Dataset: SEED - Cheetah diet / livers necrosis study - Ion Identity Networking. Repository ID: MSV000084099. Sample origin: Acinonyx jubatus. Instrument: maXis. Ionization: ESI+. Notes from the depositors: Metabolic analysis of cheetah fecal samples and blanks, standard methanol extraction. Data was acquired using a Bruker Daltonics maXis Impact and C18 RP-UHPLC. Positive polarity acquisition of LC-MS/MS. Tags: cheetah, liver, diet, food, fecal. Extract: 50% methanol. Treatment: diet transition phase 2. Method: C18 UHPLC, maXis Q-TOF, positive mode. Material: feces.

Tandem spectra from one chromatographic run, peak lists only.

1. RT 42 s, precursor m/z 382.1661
84.9585|9%;
138.0241|5%;
156.0320|12%;
174.0434|9%;
184.0282|80%;
185.0307|5%;
202.0390|100%;
203.0410|10%;
220.0499|32%;
221.0518|7%;
283.0981|15%

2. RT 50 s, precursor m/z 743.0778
105.0691|12%;
122.0966|16%;
540.0089|4%;
622.0276|100%;
623.0328|15%;
644.0042|15%

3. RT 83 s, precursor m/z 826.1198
188.0705|55%;
189.0742|4%;
205.0960|15%;
621.9706|7%;
622.0311|100%;
623.0373|19%;
624.0524|4%

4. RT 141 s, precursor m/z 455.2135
70.0665|5%;
116.0697|5%;
120.0439|4%;
179.0818|5%;
195.0761|67%;
196.0824|11%;
213.0874|4%;
223.0702|100%;
224.0741|11%;
260.1344|6%;
294.1461|14%;
322.1396|12%

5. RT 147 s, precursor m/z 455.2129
110.0733|5%;
116.0698|20%;
122.0615|10%;
195.0750|54%;
208.0333|5%;
213.1218|6%;
214.0640|5%;
215.1394|7%;
223.0709|100%;
224.0767|15%;
294.1403|8%;
348.0570|6%;
375.1375|5%

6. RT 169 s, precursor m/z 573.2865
129.0642|9%;
136.0772|5%;
155.0820|6%;
157.0985|4%;
159.0750|8%;
185.0945|5%;
187.0730|14%;
187.1079|6%;
199.1113|4%;
200.1422|8%;
201.1235|5%;
202.0836|4%;
203.1027|7%;
213.1293|6%;
229.1165|11%;
229.1550|100%;
230.1537|7%;
244.0922|13%;
256.0923|5%;
281.1283|10%;
299.1382|8%;
300.1295|8%;
320.1241|6%;
327.1259|7%;
345.1452|8%;
484.7560|4%

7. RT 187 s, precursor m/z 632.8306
70.0663|34%;
86.0966|14%;
110.0723|9%;
127.0881|19%;
155.0822|35%;
175.1202|20%;
181.0945|11%;
183.1497|100%;
184.1541|17%;
185.0935|15%;
187.1105|18%;
199.1072|11%;
211.1436|42%;
213.0867|14%;
215.1019|39%;
230.1136|38%;
268.1648|34%;
284.1614|10%;
308.1625|14%;
312.1570|30%;
326.1703|13%;
383.1971|21%;
384.1902|26%;
385.1886|10%;
392.2043|61%;
392.7037|30%;
401.2251|11%;
422.2076|9%;
482.2578|48%;
483.2594|12%;
488.2472|12%;
525.7810|100%;
526.2821|75%;
526.7865|18%;
583.2950|18%;
589.2988|16%

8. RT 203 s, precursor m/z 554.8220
70.0655|5%;
72.0821|5%;
86.0970|47%;
87.0994|4%;
112.0860|4%;
120.0794|5%;
136.0760|4%;
185.0959|9%;
185.1650|100%;
186.1693|13%;
187.1091|34%;
209.0974|6%;
213.0862|30%;
213.1597|53%;
214.0909|5%;
214.1610|11%;
215.1389|14%;
239.1531|26%;
243.1356|15%;
256.1777|12%;
312.1557|6%;
324.1176|5%;
326.1827|6%;
326.2488|5%;
327.6819|12%;
328.1841|7%;
343.2116|15%;
371.2356|7%;
395.1932|7%;
442.2769|74%;
443.2796|21%;
451.2277|9%;
468.2617|5%

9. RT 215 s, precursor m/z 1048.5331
187.1073|13%;
216.1035|9%;
300.1969|12%;
303.1278|17%;
389.1482|7%;
499.2481|14%;
500.2564|7%;
517.2077|10%;
525.3015|6%;
535.2175|16%;
585.2732|8%;
612.3398|10%;
620.3048|7%;
630.3016|15%;
648.3079|32%;
649.3041|9%;
695.3259|8%;
695.3775|8%;
713.3255|19%;
714.3210|9%;
714.3965|7%;
731.3436|32%;
732.3395|22%;
749.3513|31%;
750.3476|15%;
826.4127|40%;
827.4011|17%;
828.3997|7%;
835.4317|8%;
844.4234|100%;
845.4255|44%;
846.4379|17%;
862.4337|97%;
863.4387|40%;
864.4401|18%;
1048.5336|62%

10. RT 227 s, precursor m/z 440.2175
124.0763|37%;
125.0786|5%;
138.0910|4%;
162.0919|6%;
173.1298|7%;
178.0840|5%;
180.1025|100%;
181.1067|19%;
299.1383|8%;
303.1694|7%;
317.1505|68%;
318.1497|17%;
437.2029|11%;
438.2085|7%;
440.2198|13%

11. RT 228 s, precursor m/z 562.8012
70.0663|10%;
127.0517|4%;
172.0722|7%;
183.1487|5%;
214.1190|8%;
215.1387|100%;
216.1426|13%;
217.0795|6%;
241.0942|4%;
259.1036|5%

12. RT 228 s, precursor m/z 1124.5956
214.1202|8%;
215.1391|72%;
216.1403|9%;
311.1690|6%;
373.2325|9%;
424.2525|7%;
425.2179|5%;
425.2765|53%;
426.2782|10%;
442.1886|5%;
469.2051|6%;
487.2123|14%;
524.3438|16%;
541.2573|5%;
584.2350|12%;
585.2329|10%;
601.2542|15%;
638.3809|7%;
665.2941|13%;
666.2815|14%;
667.2855|5%;
672.3326|16%;
673.3235|6%;
682.3223|15%;
683.3027|65%;
684.3023|20%;
700.3267|100%;
701.3314|33%;
702.3377|14%;
797.3933|6%;
882.4623|6%;
893.4398|8%;
894.4505|5%;
910.4633|46%;
911.4703|17%;
1124.5953|75%

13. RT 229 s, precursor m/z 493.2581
85.0295|5%;
120.0813|11%;
126.0230|25%;
137.1336|8%;
141.1042|8%;
142.9379|71%;
144.0999|12%;
161.1330|17%;
162.0926|24%;
179.1436|12%;
187.1447|18%;
189.1259|14%;
197.0781|5%;
206.0802|100%;
207.0860|17%;
207.1378|12%;
215.1400|9%;
223.1101|6%;
255.2117|7%;
279.1743|7%;
309.1662|5%;
314.1360|5%;
342.1375|5%;
367.2623|9%;
368.2444|61%;
369.2509|14%;
373.2318|35%;
374.2406|10%;
493.2575|60%

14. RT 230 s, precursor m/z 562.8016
70.0661|16%;
120.0818|17%;
128.1068|6%;
129.1007|7%;
144.0778|4%;
157.0979|8%;
169.1354|11%;
172.0723|7%;
173.0899|5%;
180.1011|6%;
183.1507|7%;
186.1227|8%;
201.1265|5%;
202.0825|4%;
211.1444|6%;
214.1196|9%;
215.1390|100%;
216.1454|14%;
217.0838|6%;
226.1199|7%;
229.1324|4%;
240.1348|4%;
245.1281|4%;
259.1018|5%;
278.1101|4%;
286.1420|5%;
325.1168|6%;
343.1693|5%;
371.1477|5%;
423.1786|5%;
431.1872|4%;
470.1921|5%;
485.1525|14%;
503.1611|29%;
521.2617|5%;
539.2214|5%

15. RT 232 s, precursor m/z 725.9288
70.0658|12%;
147.1157|9%;
169.1334|71%;
170.1370|9%;
171.1151|8%;
181.0975|10%;
187.0704|9%;
197.1290|100%;
197.1649|7%;
198.1311|7%;
199.1093|7%;
201.1203|10%;
215.1395|63%;
216.1430|7%;
243.1342|18%;
249.1221|9%;
280.1658|10%;
298.1758|76%;
299.1778|13%;
300.1531|12%;
340.1889|9%;
408.2491|8%;
409.2453|14%;
410.2447|8%;
427.2151|8%;
456.2868|25%;
456.7872|22%;
503.3178|9%;
506.8082|8%;
507.3058|14%;
508.3151|14%;
595.3477|10%;
595.8606|13%;
604.8685|60%;
605.3690|38%;
605.8636|15%

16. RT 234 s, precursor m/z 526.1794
369.1747|6%;
387.1847|9%;
405.1945|8%;
423.2033|4%;
485.1519|60%;
486.1550|15%;
487.1532|5%;
503.1620|100%;
504.1643|26%;
505.1641|10%;
521.1714|6%

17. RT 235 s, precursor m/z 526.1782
196.9439|4%;
369.1746|7%;
387.1851|12%;
405.1951|7%;
423.2060|4%;
467.1430|6%;
485.1521|62%;
486.1554|15%;
503.1623|100%;
504.1680|27%;
505.1624|9%;
521.1682|5%

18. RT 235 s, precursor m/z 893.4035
253.1966|5%;
271.2091|5%;
301.2169|5%;
313.2121|8%;
331.2276|100%;
332.2299|27%;
349.2359|38%;
350.2408|11%;
371.2154|4%

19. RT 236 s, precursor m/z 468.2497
241.1301|7%;
271.1470|4%;
285.1602|21%;
286.1628|4%;
343.1650|21%;
344.1730|100%;
345.1765|24%;
465.2738|4%;
468.2501|7%

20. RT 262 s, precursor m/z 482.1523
136.9218|13%;
154.9309|7%;
170.0921|9%;
172.9427|5%;
197.1358|8%;
241.1288|6%;
287.1999|14%;
290.8470|4%;
325.1506|10%;
341.1231|4%;
343.1558|17%;
344.1608|4%;
359.1298|17%;
360.1308|5%;
361.1709|17%;
362.1704|5%;
377.1382|9%;
379.1854|7%;
423.1151|59%;
424.1194|15%;
425.1182|5%;
441.1255|100%;
442.1269|32%;
443.1191|8%;
459.1366|65%;
460.1388|18%;
461.1359|7%;
463.2933|5%;
477.1447|5%

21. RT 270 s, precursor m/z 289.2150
69.0708|4%;
107.0849|11%;
109.0990|5%;
114.0917|4%;
121.0154|6%;
137.0084|5%;
224.2377|8%;
252.2314|100%;
253.2347|19%;
254.2426|5%;
270.2452|24%;
271.2461|7%

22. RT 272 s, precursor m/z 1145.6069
229.1550|9%;
243.1341|5%;
354.1681|5%;
358.1678|5%;
372.1783|9%;
433.2070|5%;
447.2200|8%;
471.2447|6%;
485.2574|5%;
505.2336|5%;
558.2501|4%;
562.2496|8%;
576.2653|9%;
582.2775|6%;
600.2933|9%;
675.3376|11%;
676.3312|4%;
689.3506|6%;
690.3501|4%;
705.3109|10%;
729.3507|5%;
747.3575|10%;
770.3800|6%;
800.3845|5%;
804.3772|18%;
805.3810|12%;
818.3948|42%;
819.3940|21%;
820.3986|8%;
889.4620|5%;
890.4771|5%;
899.4468|6%;
917.4609|100%;
918.4611|48%;
919.4651|11%;
1145.6091|17%

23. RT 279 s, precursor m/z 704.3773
299.1500|6%;
338.1309|5%;
343.1655|100%;
344.1709|23%;
405.2654|9%;
458.2115|20%;
459.1965|5%;
464.2373|8%;
465.2299|6%;
466.2303|9%;
467.2473|7%;
468.2397|5%;
589.3007|26%;
590.3036|9%;
591.3206|43%;
592.3218|22%;
622.0294|5%;
644.0114|9%

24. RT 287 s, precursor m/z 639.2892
124.0762|17%;
148.0772|28%;
166.0858|22%;
180.1028|100%;
206.0829|28%;
208.0969|26%;
273.1605|32%;
280.1185|15%;
289.1408|26%;
291.1685|16%;
301.1011|14%;
301.1544|34%;
303.1694|61%;
308.1135|77%;
329.1494|19%;
333.1298|16%;
372.1158|16%;
373.1224|34%;
373.2733|17%;
374.1275|38%;
375.1399|14%;
390.1234|29%;
391.1324|27%;
393.1684|19%;
398.2095|63%;
399.2072|14%;
401.1746|13%;
429.1669|50%;
431.1844|21%;
456.2127|25%;
496.1881|20%;
498.2008|32%;
514.2006|34%;
515.2093|14%;
516.2305|39%;
639.2875|36%

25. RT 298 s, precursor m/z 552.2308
136.9206|4%;
215.1794|5%;
357.2805|6%;
393.2131|14%;
395.2270|73%;
396.2287|24%;
411.2215|13%;
413.2373|100%;
414.2402|23%;
429.2311|5%;
431.2478|31%;
432.2486|7%;
493.1930|77%;
494.1974|27%;
495.1939|10%;
509.1894|7%;
511.2031|61%;
512.2055|18%;
513.2009|6%;
529.2177|4%

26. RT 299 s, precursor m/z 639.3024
148.0750|10%;
164.1066|5%;
206.0826|5%;
209.1282|19%;
223.1063|27%;
224.0907|4%;
224.1118|4%;
273.1579|5%;
288.1494|4%;
289.1526|5%;
301.1557|65%;
302.1572|17%;
303.1348|12%;
321.1492|5%;
328.1450|14%;
329.1476|16%;
330.1594|5%;
353.1503|8%;
357.2796|7%;
371.1630|12%;
385.1779|7%;
401.1821|6%;
411.1565|4%;
413.1691|20%;
414.1788|6%;
429.1660|88%;
430.1692|26%;
431.1824|100%;
432.1848|26%;
480.2167|4%;
516.2324|43%;
517.2382|15%;
585.1765|5%;
639.3014|23%

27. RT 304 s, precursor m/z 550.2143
411.2216|35%;
412.2242|11%;
429.2313|27%;
430.2347|10%;
447.2437|83%;
448.2428|18%;
465.2507|5%;
491.1798|5%;
509.1884|63%;
510.1897|15%;
511.1838|5%;
527.1990|100%;
528.2015|36%;
529.2007|9%;
545.2055|30%;
546.2118|10%;
547.2207|5%

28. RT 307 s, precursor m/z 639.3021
206.0825|6%;
273.1614|6%;
301.1541|100%;
302.1568|22%;
303.1689|4%;
329.1487|6%;
413.1654|6%;
429.1618|5%;
430.1674|5%;
431.1777|28%;
432.1873|7%;
538.2476|11%

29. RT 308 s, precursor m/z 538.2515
502.2328|13%;
503.2341|4%;
504.2301|1%;
520.2421|17%;
521.2399|7%;
522.2399|2%;
523.2502|1%;
535.3594|1%;
536.2495|1%;
538.2515|100%

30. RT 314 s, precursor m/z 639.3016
180.1002|5%;
271.1470|4%;
273.1633|6%;
289.1546|4%;
301.1547|100%;
302.1580|18%;
371.1615|5%;
413.1724|12%;
431.1812|41%;
432.1844|13%;
482.2231|6%;
521.2706|5%
